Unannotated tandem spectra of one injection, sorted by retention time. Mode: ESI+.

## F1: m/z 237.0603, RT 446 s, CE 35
221.163	37
219.133	96
215.985	20
207.040	37
204.907	46
196.066	25
190.851	84
177.129	42
167.193	87
166.121	999
151.078	94

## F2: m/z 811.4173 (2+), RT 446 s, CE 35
1221.629	77
1165.542	114
1164.556	163
1066.518	44
1065.541	81
994.432	42
801.802	73
793.529	81
788.170	185
737.485	208
736.574	999
728.012	60
723.458	45
722.608	134
681.027	114
680.106	490
666.537	73
665.849	85

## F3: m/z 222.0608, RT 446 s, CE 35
204.893	102
204.184	182
186.928	999
169.055	91
152.149	82
113.095	94

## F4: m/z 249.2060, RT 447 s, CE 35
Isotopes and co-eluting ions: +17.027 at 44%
230.983	86
205.143	42
175.118	72
173.073	999
132.973	27
117.077	115
101.007	61

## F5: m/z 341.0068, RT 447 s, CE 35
332.030	76
324.998	999
323.042	248
322.051	101
312.282	31
309.031	56
300.035	271
297.161	61
295.028	273
294.188	159
280.973	192
279.185	33
269.144	29
250.880	136
233.011	29
221.034	94
189.050	42
174.979	53

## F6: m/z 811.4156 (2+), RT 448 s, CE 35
1222.551	70
1221.581	102
1165.474	164
1164.501	250
1066.557	69
1065.515	141
994.592	60
801.725	81
794.006	57
793.175	105
788.208	306
737.088	923
736.376	999
727.739	72
722.614	205
681.036	157
680.073	708
666.061	234

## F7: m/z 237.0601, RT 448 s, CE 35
219.073	41
191.114	23
177.119	34
167.060	43
166.090	399
151.122	33
87.113	555
86.060	999

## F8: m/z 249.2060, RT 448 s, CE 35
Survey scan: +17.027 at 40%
231.204	69
204.957	23
175.036	71
173.084	999
117.050	110
114.998	324
100.997	57

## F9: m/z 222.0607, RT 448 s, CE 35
204.864	147
204.151	138
186.817	999
169.052	84
152.144	90
113.100	68

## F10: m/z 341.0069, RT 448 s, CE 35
326.048	54
325.029	999
324.037	29
323.069	267
322.062	232
311.000	28
308.923	48
308.246	39
305.261	50
299.828	286
297.086	58
295.110	295
280.816	267
278.770	72
250.867	207
233.203	66
220.906	115
174.965	35

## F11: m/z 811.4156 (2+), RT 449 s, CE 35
1222.628	46
1221.638	75
1165.559	111
1164.595	180
1066.531	52
1065.481	89
994.397	37
801.773	74
793.589	109
789.124	59
788.146	187
737.496	212
736.582	999
722.622	129
681.088	86
680.112	506
666.483	85
665.795	71

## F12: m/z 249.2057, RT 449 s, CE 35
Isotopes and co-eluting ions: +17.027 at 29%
231.018	133
220.994	32
204.885	49
202.941	51
192.987	21
189.053	35
174.981	78
172.992	999
159.154	28
117.049	123
115.111	288
101.097	56

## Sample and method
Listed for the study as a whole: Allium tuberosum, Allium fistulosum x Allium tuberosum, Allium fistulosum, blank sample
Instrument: LTQ-FT (Thermo Fisher Scientific)
This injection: organism: Allium tuberosum; cultivar: Kinumidori; tissue: leaf
Dataset: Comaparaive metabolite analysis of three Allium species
